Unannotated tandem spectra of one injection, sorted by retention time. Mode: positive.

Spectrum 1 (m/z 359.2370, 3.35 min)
VERY STRONG, 60-100%: 86.102, 141.107, 155.122, 200.143
STRONG, 25-60%: 166.090, 183.117, 187.112, 212.095, 229.123
MEDIUM, 5-25%: 246.149

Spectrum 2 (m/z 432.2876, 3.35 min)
VERY STRONG, 60-100%: 86.102, 247.115
STRONG, 25-60%: 70.071, 136.080, 157.138, 187.149
MEDIUM, 5-25%: 133.091, 215.141, 237.128, 248.117

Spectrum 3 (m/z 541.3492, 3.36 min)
VERY STRONG, 60-100%: 191.074
STRONG, 25-60%: 215.142, 377.258
MEDIUM, 5-25%: 86.102, 112.117, 129.144, 136.080, 192.078, 248.130, 378.259

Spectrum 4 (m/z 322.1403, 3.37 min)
VERY STRONG, 60-100%: 212.114, 230.124, 258.120
STRONG, 25-60%: 109.107, 119.090, 120.086, 132.015, 137.101, 164.075, 240.108

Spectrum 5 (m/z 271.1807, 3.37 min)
VERY STRONG, 60-100%: 107.054
STRONG, 25-60%: 112.117, 150.072, 155.123, 191.074
MEDIUM, 5-25%: 84.086, 135.048, 151.079, 163.080, 165.095

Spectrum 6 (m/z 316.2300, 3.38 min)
VERY STRONG, 60-100%: 86.102, 157.137
MEDIUM, 5-25%: 109.107, 120.086, 132.108, 146.064, 185.134, 188.075, 269.108, 287.117

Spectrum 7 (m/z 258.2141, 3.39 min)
VERY STRONG, 60-100%: 240.199
STRONG, 25-60%: 222.188
MEDIUM, 5-25%: 70.070, 84.087, 120.086, 155.122, 159.097, 159.120, 241.203, 251.074

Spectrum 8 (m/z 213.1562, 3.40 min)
VERY STRONG, 60-100%: 135.122
STRONG, 25-60%: 93.075
MEDIUM, 5-25%: 79.060, 81.076, 95.057, 105.051, 107.091, 133.106, 136.124
WEAK, 0-5%: 91.061

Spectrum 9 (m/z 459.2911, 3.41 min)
VERY STRONG, 60-100%: 201.127
STRONG, 25-60%: 86.102, 229.122, 231.174
MEDIUM, 5-25%: 72.087, 102.060, 120.086, 136.081, 183.117, 202.130

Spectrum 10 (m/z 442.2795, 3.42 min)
VERY STRONG, 60-100%: 206.122
MEDIUM, 5-25%: 107.054, 205.137, 207.125, 220.137, 276.210, 277.195, 294.221, 425.247
WEAK, 0-5%: 149.064

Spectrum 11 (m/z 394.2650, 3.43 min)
VERY STRONG, 60-100%: 86.102, 175.123, 185.169
STRONG, 25-60%: 72.087, 158.097, 159.117, 189.092, 259.085, 270.148, 271.179

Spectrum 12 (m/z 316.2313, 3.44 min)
VERY STRONG, 60-100%: 86.102, 157.138
STRONG, 25-60%: 120.086
MEDIUM, 5-25%: 130.095, 132.107, 133.108, 136.081, 137.065, 159.096, 203.142

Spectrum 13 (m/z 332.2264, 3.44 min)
VERY STRONG, 60-100%: 173.133
STRONG, 25-60%: 86.102
MEDIUM, 5-25%: 110.077, 120.086, 128.112, 132.106, 174.136, 201.129
WEAK, 0-5%: 70.072, 172.105

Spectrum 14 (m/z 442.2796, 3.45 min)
VERY STRONG, 60-100%: 206.122
MEDIUM, 5-25%: 107.054, 205.138, 207.125, 220.137, 276.211, 277.195, 294.221, 425.247
WEAK, 0-5%: 72.087

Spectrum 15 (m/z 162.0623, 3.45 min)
VERY STRONG, 60-100%: 162.059
STRONG, 25-60%: 116.055, 144.049
MEDIUM, 5-25%: 89.044, 120.049, 134.065
WEAK, 0-5%: 92.056, 94.070, 117.058, 145.053

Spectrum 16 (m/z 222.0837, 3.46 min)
VERY STRONG, 60-100%: 162.059
STRONG, 25-60%: 107.054
MEDIUM, 5-25%: 116.055, 134.064, 144.049, 148.044, 163.062
WEAK, 0-5%: 105.049, 108.057, 206.123

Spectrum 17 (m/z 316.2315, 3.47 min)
VERY STRONG, 60-100%: 86.102, 157.138
MEDIUM, 5-25%: 87.107, 110.076, 120.085, 132.106, 137.063, 159.096, 179.075, 225.081

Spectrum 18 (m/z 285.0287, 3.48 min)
VERY STRONG, 60-100%: 108.049, 156.016
STRONG, 25-60%: 92.055
MEDIUM, 5-25%: 110.065, 120.061, 120.085, 130.022
WEAK, 0-5%: 93.058, 109.051, 157.020

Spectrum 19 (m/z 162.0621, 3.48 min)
VERY STRONG, 60-100%: 162.059
STRONG, 25-60%: 116.054
MEDIUM, 5-25%: 89.042, 120.049, 130.068, 134.064, 144.050
WEAK, 0-5%: 94.074, 117.050, 143.077

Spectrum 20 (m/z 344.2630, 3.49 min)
VERY STRONG, 60-100%: 86.102, 185.169
MEDIUM, 5-25%: 70.071, 72.087, 132.106, 183.154, 187.148, 213.163, 229.159, 245.188

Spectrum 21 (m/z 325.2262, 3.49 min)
VERY STRONG, 60-100%: 136.081, 164.075
MEDIUM, 5-25%: 86.102, 110.076, 124.080, 130.090, 147.117, 165.077, 182.085, 310.178

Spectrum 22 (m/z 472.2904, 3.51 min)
VERY STRONG, 60-100%: 206.122, 236.132
MEDIUM, 5-25%: 137.064, 205.138, 235.148, 237.135, 277.195, 306.221, 307.206, 455.257

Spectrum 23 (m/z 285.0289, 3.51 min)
VERY STRONG, 60-100%: 92.055, 108.049, 156.016
MEDIUM, 5-25%: 110.066, 120.061, 130.022, 152.020, 157.019
WEAK, 0-5%: 109.053, 158.014

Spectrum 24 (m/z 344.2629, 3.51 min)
VERY STRONG, 60-100%: 86.102, 185.169, 229.160
STRONG, 25-60%: 72.087, 237.139
MEDIUM, 5-25%: 70.071, 110.078, 132.106, 137.101, 187.147

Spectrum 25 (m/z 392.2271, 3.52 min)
VERY STRONG, 60-100%: 98.101, 199.149
STRONG, 25-60%: 86.102, 120.086, 171.153, 319.176
MEDIUM, 5-25%: 142.128, 155.124, 166.090, 200.150

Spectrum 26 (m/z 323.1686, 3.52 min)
VERY STRONG, 60-100%: 164.075
STRONG, 25-60%: 124.081, 136.080
MEDIUM, 5-25%: 165.078, 182.085
WEAK, 0-5%: 91.061, 96.086, 137.065, 137.086, 138.094

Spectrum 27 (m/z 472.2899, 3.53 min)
VERY STRONG, 60-100%: 206.121, 236.132
MEDIUM, 5-25%: 137.064, 207.125, 235.148, 237.135, 277.195, 306.220, 307.206, 455.258

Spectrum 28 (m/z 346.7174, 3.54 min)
VERY STRONG, 60-100%: 86.102, 237.139
STRONG, 25-60%: 85.034, 110.076, 119.090, 166.066, 185.168, 209.146, 220.113, 252.113

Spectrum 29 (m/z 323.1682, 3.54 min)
VERY STRONG, 60-100%: 164.075
STRONG, 25-60%: 124.081, 136.079
MEDIUM, 5-25%: 86.102, 110.075, 148.082, 159.096, 165.077, 182.085
WEAK, 0-5%: 137.083

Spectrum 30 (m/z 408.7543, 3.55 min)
VERY STRONG, 60-100%: 86.101, 120.086
STRONG, 25-60%: 166.090, 215.144, 231.116, 277.123
MEDIUM, 5-25%: 110.076, 159.120, 187.148, 230.133

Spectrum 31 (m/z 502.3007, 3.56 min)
VERY STRONG, 60-100%: 236.132
STRONG, 25-60%: 502.294
MEDIUM, 5-25%: 137.064, 235.148, 237.135, 253.158, 306.220, 307.205, 324.230, 485.269

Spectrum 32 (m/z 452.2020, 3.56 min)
VERY STRONG, 60-100%: 299.187
STRONG, 25-60%: 188.038, 260.059, 273.172
MEDIUM, 5-25%: 86.101, 120.085, 157.993, 159.096, 215.131, 300.190

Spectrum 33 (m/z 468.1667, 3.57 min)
VERY STRONG, 60-100%: 206.121
STRONG, 25-60%: 136.082, 236.133, 250.147, 455.256
MEDIUM, 5-25%: 107.054, 120.086, 137.064, 147.049, 324.231

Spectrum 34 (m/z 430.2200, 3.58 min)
VERY STRONG, 60-100%: 136.080
STRONG, 25-60%: 152.042, 173.133, 229.158, 238.078
MEDIUM, 5-25%: 86.101, 108.016, 166.059, 180.037, 273.126

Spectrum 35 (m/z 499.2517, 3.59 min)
VERY STRONG, 60-100%: 236.132
STRONG, 25-60%: 110.077
MEDIUM, 5-25%: 86.102, 132.105, 137.065, 170.064, 197.132, 235.148, 306.221, 307.206

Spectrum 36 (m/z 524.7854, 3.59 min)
VERY STRONG, 60-100%: 129.107
STRONG, 25-60%: 120.086, 157.102, 175.123, 250.147, 267.174, 435.275
MEDIUM, 5-25%: 72.088, 86.102, 288.206

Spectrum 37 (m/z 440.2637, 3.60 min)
VERY STRONG, 60-100%: 147.049, 206.121
STRONG, 25-60%: 204.107, 277.194, 294.221, 323.095
MEDIUM, 5-25%: 148.052, 201.061, 205.136, 256.063

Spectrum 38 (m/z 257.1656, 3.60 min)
VERY STRONG, 60-100%: 155.123, 225.096, 251.073
STRONG, 25-60%: 84.085, 112.117
MEDIUM, 5-25%: 110.077, 113.076, 135.050, 223.080, 252.075

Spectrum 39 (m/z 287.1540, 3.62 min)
VERY STRONG, 60-100%: 215.129
STRONG, 25-60%: 120.085
MEDIUM, 5-25%: 84.086, 86.102, 92.056, 107.054, 108.049, 130.088, 156.017, 214.103

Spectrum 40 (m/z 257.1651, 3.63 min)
VERY STRONG, 60-100%: 155.123, 225.095, 251.074
STRONG, 25-60%: 112.117, 129.143
MEDIUM, 5-25%: 84.087, 110.076, 113.076, 223.079, 252.077

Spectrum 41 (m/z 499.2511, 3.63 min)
VERY STRONG, 60-100%: 236.132
STRONG, 25-60%: 485.267
MEDIUM, 5-25%: 110.077, 120.085, 137.064, 156.081, 179.076, 250.148, 307.205, 486.270

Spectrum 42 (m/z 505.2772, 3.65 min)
VERY STRONG, 60-100%: 229.159
STRONG, 25-60%: 120.085, 236.131
MEDIUM, 5-25%: 70.071, 137.065, 230.161, 249.127, 279.137, 502.293, 503.294

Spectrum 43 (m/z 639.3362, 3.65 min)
VERY STRONG, 60-100%: 263.143
STRONG, 25-60%: 116.075, 236.117, 265.158, 293.153, 295.168, 313.179, 323.164, 331.189, 341.174

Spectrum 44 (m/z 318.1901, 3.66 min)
VERY STRONG, 60-100%: 159.097
STRONG, 25-60%: 132.085, 144.084
MEDIUM, 5-25%: 84.087, 130.070, 133.090, 142.070, 150.096, 160.098, 170.063

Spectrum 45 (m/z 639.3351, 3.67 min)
VERY STRONG, 60-100%: 236.116, 263.142
STRONG, 25-60%: 116.076, 218.106, 265.157, 295.168, 313.179, 323.162, 331.190, 349.199

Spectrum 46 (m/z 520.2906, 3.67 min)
VERY STRONG, 60-100%: 173.133
STRONG, 25-60%: 86.102, 201.127
MEDIUM, 5-25%: 120.085, 150.062, 206.121, 207.084, 211.148, 263.143, 320.168

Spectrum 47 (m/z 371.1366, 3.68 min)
VERY STRONG, 60-100%: 166.091
STRONG, 25-60%: 148.079
MEDIUM, 5-25%: 110.077, 120.086, 149.084, 167.093, 200.043, 228.037, 237.096, 265.087

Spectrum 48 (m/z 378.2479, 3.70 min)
VERY STRONG, 60-100%: 86.102, 185.169
STRONG, 25-60%: 120.086
MEDIUM, 5-25%: 72.087, 110.076, 166.091, 187.148, 213.163, 265.159, 304.148

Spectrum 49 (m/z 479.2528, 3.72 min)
VERY STRONG, 60-100%: 187.148, 354.230
STRONG, 25-60%: 116.076, 120.086, 126.027, 147.121, 175.116, 193.127, 215.144, 263.142

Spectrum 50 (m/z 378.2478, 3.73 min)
VERY STRONG, 60-100%: 86.102, 120.086
STRONG, 25-60%: 185.169, 193.126, 263.142
MEDIUM, 5-25%: 72.087, 105.075, 110.076, 147.121, 166.090

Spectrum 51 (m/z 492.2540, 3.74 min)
VERY STRONG, 60-100%: 110.076, 193.113, 269.109, 270.111
STRONG, 25-60%: 130.091, 147.117, 159.096, 260.200, 308.122, 470.238

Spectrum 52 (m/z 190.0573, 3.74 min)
VERY STRONG, 60-100%: 116.055, 144.049, 162.060
MEDIUM, 5-25%: 89.043, 163.064
WEAK, 0-5%: 145.050

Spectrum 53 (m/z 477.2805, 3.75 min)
VERY STRONG, 60-100%: 187.149
STRONG, 25-60%: 116.076, 120.085, 215.143, 263.142
MEDIUM, 5-25%: 126.027, 147.122, 188.151, 193.126, 354.230

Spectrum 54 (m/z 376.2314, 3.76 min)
VERY STRONG, 60-100%: 120.086
STRONG, 25-60%: 86.102, 263.142
MEDIUM, 5-25%: 70.071, 149.064, 172.120, 217.139, 219.155, 229.157, 303.143

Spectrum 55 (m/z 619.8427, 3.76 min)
VERY STRONG, 60-100%: 279.137, 540.007
STRONG, 25-60%: 86.103, 173.133, 201.127, 228.139, 263.142, 558.018, 577.308
MEDIUM, 5-25%: 323.175

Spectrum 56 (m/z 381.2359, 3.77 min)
VERY STRONG, 60-100%: 180.107
STRONG, 25-60%: 120.086
MEDIUM, 5-25%: 86.103, 121.089, 124.081, 147.120, 193.127, 303.176
WEAK, 0-5%: 138.095, 363.219

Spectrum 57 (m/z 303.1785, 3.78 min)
VERY STRONG, 60-100%: 180.106
STRONG, 25-60%: 124.081
MEDIUM, 5-25%: 96.086, 120.086, 134.100, 138.097, 181.110
WEAK, 0-5%: 121.096, 162.059, 162.096

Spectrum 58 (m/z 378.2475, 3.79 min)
VERY STRONG, 60-100%: 120.086, 185.168
STRONG, 25-60%: 86.102
MEDIUM, 5-25%: 70.072, 72.087, 166.091, 213.165, 219.154, 263.143, 279.172

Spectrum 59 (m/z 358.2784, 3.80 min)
VERY STRONG, 60-100%: 86.102
STRONG, 25-60%: 199.184
MEDIUM, 5-25%: 109.107, 120.085, 130.091, 137.064, 200.189, 204.066, 227.179, 245.191

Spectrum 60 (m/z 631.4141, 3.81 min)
VERY STRONG, 60-100%: 185.169, 213.163, 270.149, 383.231
STRONG, 25-60%: 231.174, 314.211, 365.221, 401.242, 482.299
MEDIUM, 5-25%: 159.117

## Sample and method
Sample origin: Mus musculus
MS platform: impact
Extract: 50% methanol
Method: LC-MS C18 positive ESI, maXis Impact
Latitude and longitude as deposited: 32.84 N, 117.26 W
Time: day 21 post-infection
Material: feces
Infection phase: post
Treatment: Trypanosoma cruzi infection (CL+Luc)
Health: Chagas disease (infected)
